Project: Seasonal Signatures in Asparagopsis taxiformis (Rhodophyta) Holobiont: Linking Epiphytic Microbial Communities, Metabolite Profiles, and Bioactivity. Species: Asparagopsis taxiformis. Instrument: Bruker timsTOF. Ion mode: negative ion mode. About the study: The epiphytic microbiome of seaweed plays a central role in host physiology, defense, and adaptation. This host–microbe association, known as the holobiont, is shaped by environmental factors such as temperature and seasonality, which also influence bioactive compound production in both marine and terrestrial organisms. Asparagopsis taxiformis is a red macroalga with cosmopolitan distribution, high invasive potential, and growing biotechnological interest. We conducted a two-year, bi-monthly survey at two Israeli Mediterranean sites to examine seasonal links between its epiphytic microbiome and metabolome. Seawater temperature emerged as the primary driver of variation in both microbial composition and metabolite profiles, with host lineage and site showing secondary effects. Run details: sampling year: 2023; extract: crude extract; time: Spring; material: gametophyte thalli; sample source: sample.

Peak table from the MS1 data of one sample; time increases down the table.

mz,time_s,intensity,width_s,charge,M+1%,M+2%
491.3180,572,1.5e3,17,-,-,-
165.0409,574,3.8e3,13,-,-,-
297.2794,574,3.0e3,9,-,-,-
614.4455,577,1.8e3,7,-,-,-
555.2670,579,2.9e3,122,-,-,-
653.4270,579,2.5e3,23,-,-,-
865.4681,579,1.7e3,7,-,-,-
867.4664,579,1.4e3,7,-,-,-
326.2701,579,1.2e3,7,-,-,-
927.3437,581,2.9e3,9,-,-,-
652.2864,581,2.5e3,9,-,-,-
328.2859,583,3.8e3,19,-,-,-
817.5127,583,3.7e3,8,-,-,-
625.5593,583,3.4e3,8,-,-,-
734.3086,583,2.3e3,13,-,-,-
446.2421,583,1.4e3,9,-,-,-
369.3009,587,3.7e3,9,-,-,-
825.5714,587,2.2e3,30,-,-,-
743.4865,589,3.9e3,8,-,-,-
435.2967,589,1.9e3,28,-,-,-
421.2812,589,1.6e3,73,-,-,-
591.4625,591,3.5e3,41,1,49,-
929.3568,591,2.6e3,8,-,-,-
482.9682,591,2.2e3,17,-,-,-
459.3266,591,1.9e3,8,-,-,-
569.8658,592,2.3e3,15,-,-,-
587.4341,594,2.0e3,9,-,-,-
612.2718,598,4.2e3,11,-,-,-
351.2030,598,4.1e3,131,-,-,-
448.2444,598,2.1e3,9,-,-,-
391.0210,600,3.0e3,13,-,-,-
405.0373,600,2.4e3,21,-,-,-
468.2508,600,2.1e3,8,-,-,-
332.2967,602,3.7e3,17,-,-,-
452.2944,602,3.5e3,119,-,-,-
818.3083,602,2.7e3,45,-,-,-
496.2828,602,1.9e3,23,-,-,-
517.2889,602,1.4e3,17,-,-,-
682.5084,604,3.8e3,7,-,-,-
702.3306,604,2.3e3,24,-,-,-
476.2761,604,2.2e3,34,-,-,-
556.3050,604,1.5e3,15,-,-,-
654.9914,606,3.8e3,7,-,-,-
881.3589,606,3.6e3,7,-,-,-
827.4950,606,2.5e3,9,-,-,-
653.5126,607,3.6e3,11,-,-,-
626.2715,607,1.9e3,9,-,-,-
583.8823,609,2.3e3,15,-,-,-
165.0410,609,2.2e3,15,-,-,-
538.4487,609,2.2e3,19,-,-,-
801.5715,609,1.5e3,17,-,-,-
466.3117,609,1.4e3,41,-,-,-
294.1797,609,1.3e3,45,-,-,-
767.5302,611,1.9e3,13,-,-,-
625.5055,611,1.5e3,23,-,-,-
707.4872,613,2.2e3,9,-,-,-
771.5165,617,2.3e3,13,-,-,-
665.4894,617,1.9e3,92,-,-,-
126.9361,617,1.3e3,15,-,-,-
734.3107,619,2.7e3,9,-,-,-
631.4618,619,2.5e3,17,-,-,-
702.5449,619,1.3e3,11,-,-,-
140.9375,619,1.2e3,21,-,-,-
603.4665,621,2.5e3,19,-,-,-
736.2895,621,1.6e3,13,-,-,-
916.6023,622,1.5e3,9,-,-,-
378.2958,622,1.3e3,13,-,-,-
365.2652,624,4.2e3,41,1,30,-
607.4573,624,1.7e3,11,-,-,-
323.2959,626,3.9e3,13,-,-,-
616.4609,626,2.6e3,9,-,-,-
905.4412,628,3.7e3,9,1,37,-
363.1851,628,2.5e3,118,-,-,-
639.5202,628,1.7e3,51,-,-,-
684.2941,628,1.3e3,17,-,-,-
528.4503,630,4.0e3,57,-,-,-
491.3740,630,3.9e3,8,-,-,-
829.5101,630,3.3e3,11,-,-,-
297.0477,630,2.5e3,7,-,-,-
556.2679,630,1.8e3,58,-,-,-
653.5361,632,3.5e3,71,1,45,-
825.5728,632,3.0e3,30,1,49,-
759.5157,632,2.8e3,17,1,57,-
553.3117,632,2.5e3,97,-,-,-
1009.4428,632,2.4e3,13,1,58,-
815.5455,632,2.3e3,24,-,-,-
813.5729,632,1.8e3,48,-,-,-
277.1825,632,1.3e3,24,-,-,-
418.3436,634,2.5e3,75,-,-,-
755.5276,634,2.3e3,57,-,-,-
697.4063,634,2.2e3,7,-,-,-
367.2625,634,1.9e3,38,-,-,-
633.2870,634,1.8e3,31,-,-,-
586.3618,634,1.5e3,15,-,-,-
287.2227,634,1.4e3,50,-,-,-
597.8972,634,1.3e3,13,-,-,-
823.6449,636,3.7e3,50,1,47,-
485.2713,636,3.0e3,79,1,38,-
719.2152,636,2.5e3,11,3,173,-
669.4109,636,2.5e3,15,-,-,-
